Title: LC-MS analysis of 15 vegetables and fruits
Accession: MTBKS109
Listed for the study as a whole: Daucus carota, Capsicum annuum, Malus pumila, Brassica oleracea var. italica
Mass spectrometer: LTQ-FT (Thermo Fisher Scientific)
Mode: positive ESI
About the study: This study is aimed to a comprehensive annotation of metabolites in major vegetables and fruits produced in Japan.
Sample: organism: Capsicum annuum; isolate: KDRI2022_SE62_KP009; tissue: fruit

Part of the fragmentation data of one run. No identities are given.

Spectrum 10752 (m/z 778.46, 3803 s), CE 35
dominant, over 30%: 755.41,761.00,743.56,733.16,599.08,461.18
intermediate, 5 to 30%: 631.00,698.37,617.36,493.30,633.27,681.35,222.97,625.37

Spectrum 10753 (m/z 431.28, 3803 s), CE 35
dominant, over 30%: 413.22,395.17,285.19
intermediate, 5 to 30%: 189.13,257.26,367.24,377.34,267.35,369.23,339.30,255.15,227.12,229.25,265.13

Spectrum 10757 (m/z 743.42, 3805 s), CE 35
dominant, over 30%: 724.97,563.50,581.18,435.32
intermediate, 5 to 30%: 323.33,417.36,653.58,341.44,399.29,562.52,257.05,703.53,269.04,271.19

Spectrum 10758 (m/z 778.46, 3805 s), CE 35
dominant, over 30%: 751.50,759.94,746.25,600.55,635.46,580.37
intermediate, 5 to 30%: 598.14,496.66,305.88,316.98,597.21,715.40,511.23,741.88

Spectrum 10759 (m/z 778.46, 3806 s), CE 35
dominant, over 30%: 617.29,633.14,276.03,735.15,377.11,761.34,746.75,642.19,332.23,747.74,636.06,566.04,319.00,435.44

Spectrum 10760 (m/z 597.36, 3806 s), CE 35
dominant, over 30%: 451.26,579.39
intermediate, 5 to 30%: 435.36,417.62,561.05,415.28,548.39,313.10,543.29,461.62,433.13,399.28,553.16,335.50

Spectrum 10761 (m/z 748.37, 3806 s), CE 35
dominant, over 30%: 585.17,586.04,730.06,392.92,551.30,448.24,410.96,566.25
intermediate, 5 to 30%: 461.51,665.73,535.15,691.91,484.61,702.72

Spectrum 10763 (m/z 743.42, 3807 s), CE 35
dominant, over 30%: 271.36,527.48,725.48,451.38,596.78,699.65,435.34,563.41,630.50,399.32,707.01,288.38,417.48,683.07

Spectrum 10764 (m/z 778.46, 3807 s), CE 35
dominant, over 30%: 735.81,747.71,760.99,721.49,589.21,690.60,445.89,743.49,649.29,489.21
intermediate, 5 to 30%: 255.01,527.61,495.26,719.55

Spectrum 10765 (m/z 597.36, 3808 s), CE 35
dominant, over 30%: 579.35,451.30,417.32,271.13
intermediate, 5 to 30%: 543.40,415.31,561.15,267.00,478.37,434.60,289.27,308.99,506.73,409.50

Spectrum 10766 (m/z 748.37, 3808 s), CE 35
dominant, over 30%: 585.27
intermediate, 5 to 30%: 586.32,393.26,397.91,302.98,568.57,248.93,595.29,428.57,690.23,643.06,651.79,711.52,230.53

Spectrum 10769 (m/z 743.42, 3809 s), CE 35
dominant, over 30%: 725.84,417.39,349.17,379.53,690.17,726.60,400.37,434.65,563.89,518.26,445.56,272.36
intermediate, 5 to 30%: 702.67,418.52
